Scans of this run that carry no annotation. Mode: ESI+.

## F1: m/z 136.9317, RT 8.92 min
strong (>30%): 136.931 119.009
medium (5-30%): 92.964 88.997 127.931 84.960 121.064 118.012
weak (<5%): 118.953 108.942

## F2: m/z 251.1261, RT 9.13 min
strong (>30%): 251.126
medium (5-30%): 219.061 218.978 173.960
weak (<5%): 218.907 219.008 233.069 204.907 237.067 247.255

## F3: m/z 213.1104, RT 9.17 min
strong (>30%): 84.959 150.964 167.901 162.980 162.904 164.982 141.041 158.906 139.004 151.043

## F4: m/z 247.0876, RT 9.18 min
strong (>30%): 173.047 129.022 247.085
medium (5-30%): 140.917 214.919 228.133 180.993 199.065 113.042 110.971

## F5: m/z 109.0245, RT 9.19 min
strong (>30%): 109.024 79.014
medium (5-30%): 76.928 92.959 59.005 99.965 101.006 92.941 84.957 76.996

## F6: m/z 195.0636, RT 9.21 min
strong (>30%): 84.960 121.008
medium (5-30%): 175.035 139.004 144.937 177.053 147.020 132.900 162.953 142.945

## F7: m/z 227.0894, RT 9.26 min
strong (>30%): 227.089
medium (5-30%): 194.962 194.937 199.917
weak (<5%): 165.071 165.040 159.883 181.020 90.980 194.858

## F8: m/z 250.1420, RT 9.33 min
strong (>30%): 250.141
medium (5-30%): 220.095 194.922 217.937 214.099 139.987 84.959 156.005 199.927 221.049

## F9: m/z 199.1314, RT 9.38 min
strong (>30%): 199.134
medium (5-30%): 57.068 152.903 167.047 106.975
weak (<5%): 167.095 85.065 75.078

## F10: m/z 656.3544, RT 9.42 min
strong (>30%): 656.351
medium (5-30%): 648.294 654.699 651.714 653.644 654.598 624.806 624.511
weak (<5%): 633.413 647.842

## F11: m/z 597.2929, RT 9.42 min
strong (>30%): 597.293
medium (5-30%): 595.470 584.737 589.902 592.353 595.369 593.480 594.822
weak (<5%): 594.681 525.764

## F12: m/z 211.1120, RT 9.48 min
strong (>30%): 167.043 176.931 167.103 147.906 148.934 179.026 84.959 98.985 194.960 161.058

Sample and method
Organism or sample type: Mus musculus
Acquired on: 6545 Q-TOF LC/MS
Preparation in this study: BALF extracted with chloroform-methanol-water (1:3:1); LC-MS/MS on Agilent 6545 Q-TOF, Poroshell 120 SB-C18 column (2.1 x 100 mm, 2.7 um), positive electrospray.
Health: healthy
Latitude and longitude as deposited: 40.00 N, 83.02 W
Extract: chloroform-methanol-water (1:3:1)
Treatment: untreated control
Material: bronchoalveolar lavage fluid
Title: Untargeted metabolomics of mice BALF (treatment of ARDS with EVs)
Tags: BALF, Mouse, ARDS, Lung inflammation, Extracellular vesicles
